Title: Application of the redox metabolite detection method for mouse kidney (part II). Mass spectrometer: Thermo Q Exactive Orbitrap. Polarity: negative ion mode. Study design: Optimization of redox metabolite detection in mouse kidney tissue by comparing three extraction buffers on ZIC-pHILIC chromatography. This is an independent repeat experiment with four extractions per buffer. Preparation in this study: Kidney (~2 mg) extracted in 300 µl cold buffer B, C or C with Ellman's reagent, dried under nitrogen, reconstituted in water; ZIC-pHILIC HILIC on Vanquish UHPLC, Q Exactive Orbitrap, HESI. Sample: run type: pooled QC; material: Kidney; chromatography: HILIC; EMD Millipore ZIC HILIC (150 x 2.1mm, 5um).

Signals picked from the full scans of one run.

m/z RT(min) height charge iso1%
213.186 2.80 9.8e4 - -
163.113 2.80 9.0e4 - -
141.092 2.80 8.1e4 - -
337.980 2.80 7.9e4 - -
293.151 2.80 7.7e4 - -
261.937 2.82 3.6e5 - -
429.116 2.82 2.7e5 - -
195.004 2.82 2.0e5 - -
214.036 2.82 1.4e5 - -
186.077 2.82 1.2e5 - -
153.067 2.82 1.0e5 - -
126.012 2.82 9.6e4 - -
514.673 2.82 8.7e4 - -
151.981 2.82 8.2e4 - -
895.595 2.82 8.2e4 - -
204.051 2.85 5.9e5 - -
248.096 2.85 4.5e5 - -
136.994 2.85 3.0e5 - -
220.065 2.85 1.3e5 - -
189.990 2.85 1.2e5 - -
233.030 2.85 1.2e5 - -
200.174 2.85 1.1e5 - -
792.546 2.85 9.9e4 - -
310.003 2.87 3.4e5 1 19
101.061 2.87 4.4e5 - -
115.040 2.87 3.0e5 - -
105.936 2.87 2.3e5 - -
397.947 2.87 1.9e5 1 17
178.999 2.87 1.9e5 - -
98.001 2.87 1.7e5 - -
133.994 2.87 1.6e5 - -
190.982 2.87 1.2e5 - -
107.050 2.87 1.1e5 - -
161.072 2.87 9.3e4 - -
83.014 2.90 2.7e5 - -
239.140 2.90 1.1e5 - -
392.102 2.90 1.1e5 2 30
430.109 2.92 3.8e5 - -
178.984 2.92 2.4e5 - -
143.071 2.92 1.9e5 - -
98.025 2.92 1.2e5 - -
125.900 2.92 7.9e4 - -
169.098 2.92 7.7e4 - -
115.004 2.92 7.5e4 - -
84.009 2.95 6.2e5 - -
156.067 2.95 5.8e5 - -
873.676 2.95 1.1e5 - -
116.035 2.95 8.4e4 - -
75.009 2.97 1.9e5 - -
114.020 2.97 1.1e5 - -
377.589 2.97 9.2e4 - -
185.082 2.97 8.9e4 - -
822.582 2.97 8.5e4 - -
227.140 2.97 7.8e4 - -
273.171 2.97 7.7e4 - -
145.051 3.00 1.3e5 - -
366.970 3.00 1.3e5 - -
123.056 3.00 1.1e5 - -
172.025 3.00 9.5e4 - -
261.055 3.00 9.4e4 - -
244.028 3.00 9.1e4 - -
253.144 3.00 7.6e4 - -
417.119 3.02 2.2e5 - -
190.054 3.02 4.2e5 - -
290.979 3.02 3.8e5 - -
96.977 3.02 3.2e5 - -
382.974 3.02 2.3e5 - -
320.143 3.02 2.0e5 - -
138.942 3.02 1.3e5 - -
190.036 3.02 1.3e5 - -
127.040 3.02 1.1e5 - -
273.091 3.02 9.2e4 - -
155.071 3.02 8.8e4 - -
298.003 3.02 8.4e4 - -
150.002 3.02 7.8e4 - -
105.019 3.05 2.8e5 - -
134.061 3.05 1.9e5 - -
186.041 3.05 1.1e5 - -
125.024 3.05 9.4e4 - -
217.018 3.05 9.2e4 - -
105.936 3.07 5.6e5 - -
188.093 3.07 4.6e5 - -
201.113 3.07 4.1e5 - -
224.978 3.07 3.7e5 - -
123.902 3.07 3.6e5 - -
107.934 3.07 2.8e5 - -
196.867 3.07 2.7e5 - -
194.869 3.07 2.6e5 - -
116.934 3.07 2.1e5 - -
311.915 3.07 1.6e5 - -
428.041 3.07 1.4e5 1 6
96.970 3.07 1.1e5 - -
130.931 3.10 5.5e5 - -
114.936 3.10 4.3e5 - -
174.041 3.10 4.1e5 - -
132.929 3.10 2.6e5 - -
141.019 3.10 1.3e5 - -
212.835 3.10 1.2e5 - -
378.988 3.10 9.2e4 - -
199.098 3.10 9.1e4 - -
